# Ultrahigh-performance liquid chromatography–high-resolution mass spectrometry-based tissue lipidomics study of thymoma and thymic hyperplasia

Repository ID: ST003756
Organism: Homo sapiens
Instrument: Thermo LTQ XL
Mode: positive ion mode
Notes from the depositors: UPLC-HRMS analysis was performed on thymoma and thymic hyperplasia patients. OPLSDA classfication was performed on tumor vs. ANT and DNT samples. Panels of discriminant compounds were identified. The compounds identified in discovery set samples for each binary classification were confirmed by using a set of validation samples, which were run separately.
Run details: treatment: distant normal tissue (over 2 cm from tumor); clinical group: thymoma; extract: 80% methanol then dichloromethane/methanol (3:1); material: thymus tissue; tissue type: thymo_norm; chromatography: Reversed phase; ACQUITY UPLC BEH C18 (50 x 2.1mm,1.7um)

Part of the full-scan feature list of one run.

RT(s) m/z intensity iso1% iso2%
61 120.078 6.6e3 - -
61 404.205 6.1e3 - -
61 581.396 5.0e3 - -
61 358.294 3.9e3 - -
62 350.305 3.9e4 20 -
62 364.341 2.8e4 - -
62 480.322 2.6e4 - -
62 480.336 1.1e4 - -
62 319.284 8.9e3 - -
62 338.341 6.4e3 - -
62 216.159 4.9e3 - -
62 985.622 4.5e3 - -
62 548.332 4.1e3 - -
63 438.377 7.2e4 23 -
63 401.408 2.4e4 - -
63 320.315 2.0e4 - -
63 275.258 1.9e4 - -
63 103.111 1.6e4 - -
63 760.575 7.2e3 - -
63 310.274 7.2e3 - -
63 200.164 7.1e3 - -
63 842.645 6.6e3 - -
63 274.281 5.0e3 - -
63 274.269 4.4e3 - -
64 394.352 7.9e4 13 -
64 484.304 5.6e4 28 -
64 284.222 3.3e4 - -
64 384.310 1.9e4 - -
64 510.353 1.6e4 24 -
64 268.227 1.4e4 - -
64 650.436 1.2e4 38 -
64 422.382 1.1e4 - -
64 468.307 9.6e3 - -
64 466.408 5.9e3 - -
64 404.354 5.2e3 - -
64 378.298 5.1e3 - -
64 434.243 3.6e3 - -
64 172.096 3.3e3 - -
65 554.174 3.3e4 30 19
65 559.517 2.2e4 27 -
65 297.290 1.9e4 - -
65 238.216 1.3e4 - -
65 325.321 1.2e4 - -
65 672.523 9.1e3 53 -
65 716.548 7.6e3 - -
65 548.312 4.9e3 - -
65 489.259 4.6e3 - -
65 358.331 4.2e3 - -
65 276.281 3.2e3 - -
66 467.278 6.3e4 20 -
66 350.326 6.0e4 10 -
66 436.341 5.5e4 - -
66 378.356 1.6e4 - -
66 482.358 1.5e4 21 -
66 582.204 1.3e4 46 -
66 526.311 1.3e4 16 -
66 733.516 8.0e3 92 -
66 755.528 5.8e3 - -
66 532.337 5.3e3 - -
66 382.439 4.0e3 - -
66 333.300 3.6e3 - -
67 628.496 1.1e4 - -
67 298.346 1.0e4 - -
67 711.502 1.0e4 86 -
67 438.296 7.1e3 - -
67 221.060 6.9e3 - -
67 508.373 6.8e3 - -
67 388.392 5.6e3 - -
67 807.553 4.3e3 - -
67 676.452 3.7e3 - -
67 428.372 3.6e3 - -
67 119.089 3.3e3 - -
68 336.325 5.6e4 - -
68 311.013 4.2e4 - -
68 115.122 2.7e4 - -
68 540.444 2.0e4 30 -
68 427.424 1.9e4 26 -
68 667.475 1.6e4 51 -
68 584.470 1.5e4 28 -
68 689.488 1.2e4 77 -
68 324.216 9.7e3 24 -
68 196.739 7.8e3 - -
68 306.299 6.7e3 - -
68 808.566 6.0e3 51 -
68 380.351 5.5e3 - -
68 370.403 4.6e3 - -
68 334.309 4.0e3 - -
68 395.362 3.8e3 - -
68 806.550 3.8e3 - -
68 172.115 3.7e3 - -
68 706.463 3.6e3 - -
68 558.353 3.4e3 - -
68 416.372 3.4e3 - -
68 146.173 3.2e3 - -
69 117.138 5.8e4 - -
69 270.315 4.4e4 - -
69 103.122 2.8e4 - -
69 496.419 2.3e4 - -
69 645.463 2.0e4 55 -
69 437.344 9.3e3 - -
69 141.113 9.2e3 - -
69 516.423 7.8e3 - -
69 151.096 7.3e3 - -
69 334.331 4.0e3 - -
69 554.439 3.9e3 - -
69 544.455 3.8e3 - -
69 240.180 3.7e3 - -
70 116.143 3.1e4 - -
70 372.346 2.7e4 14 -
70 113.107 2.6e4 - -
70 623.450 2.1e4 57 -
70 274.269 4.1e3 - -
70 102.129 3.5e3 - -
70 122.125 3.3e3 - -
71 452.393 2.7e4 15 -
71 564.393 1.2e4 - -
71 550.384 5.0e3 - -
72 256.227 6.0e4 12 -
72 408.367 2.2e4 - -
72 601.436 1.5e4 58 -
72 328.320 1.5e4 - -
72 610.459 1.5e4 53 -
72 422.346 9.8e3 - -
72 457.398 4.3e3 - -
73 256.263 5.3e4 13 -
73 459.414 4.0e4 12 -
73 579.424 1.6e4 58 -
73 566.405 1.4e4 - -
73 273.253 9.5e3 - -
73 444.377 7.5e3 - -
73 454.361 6.0e3 - -
73 107.847 4.9e3 - -
73 399.320 3.9e3 - -
73 417.367 3.5e3 - -
74 226.180 7.7e4 3 15
74 209.153 7.7e4 5 -
74 163.148 6.3e4 8 -
74 270.243 6.2e4 9 -
74 771.643 5.2e4 42 11
74 191.143 5.1e4 7 -
74 537.532 2.3e4 36 -
74 209.177 1.8e4 - -
74 131.085 1.8e4 - -
74 149.132 1.5e4 - -
74 557.410 1.4e4 65 -
74 244.185 1.3e4 - -
74 196.735 8.9e3 - -
74 368.314 7.8e3 - -
74 111.080 7.4e3 - -
74 147.116 7.4e3 - -
74 1096.789 4.3e3 - -
74 482.151 3.2e3 - -
75 431.394 2.3e4 22 23
75 244.195 1.7e4 - -
75 431.368 1.3e4 - -
75 121.100 7.9e3 - -
75 431.403 7.4e3 - -
75 109.100 6.8e3 - -
75 535.403 6.7e3 - -
75 448.182 6.0e3 - -
75 458.304 5.8e3 - -
75 398.434 5.0e3 - -
75 429.296 4.3e3 - -
75 151.061 4.2e3 - -
75 436.397 4.0e3 - -
76 272.222 7.9e4 10 -
76 428.409 5.5e4 17 -
76 562.480 1.8e4 32 -
76 535.397 1.2e4 61 -
76 327.336 1.1e4 - -
76 1008.737 8.1e3 48 -
76 1052.762 6.5e3 50 -
76 366.231 5.8e3 - -
77 299.305 7.2e4 13 -
77 513.385 1.2e4 46 -
77 196.741 8.8e3 - -
77 488.392 7.7e3 25 -
77 219.174 3.6e3 - -
78 208.169 1.2e4 - -
78 682.516 1.0e4 49 -
78 917.781 9.2e3 55 -
78 964.709 8.4e3 68 -
78 507.269 8.0e3 42 -
78 244.203 4.7e3 - -
78 116.081 4.5e3 - -
78 549.406 3.9e3 - -
79 353.265 5.5e4 11 -
79 508.338 4.7e4 14 -
79 304.260 3.3e4 11 -
79 667.596 2.2e4 49 -
79 181.158 2.0e4 - -
79 250.177 1.2e4 - -
79 211.169 1.1e4 - -
79 403.351 9.6e3 - -
79 966.786 9.4e3 72 -
79 445.372 8.9e3 - -
79 634.535 8.1e3 - -
79 491.372 7.1e3 63 -
79 105.042 6.8e3 - -
79 437.191 6.6e3 - -
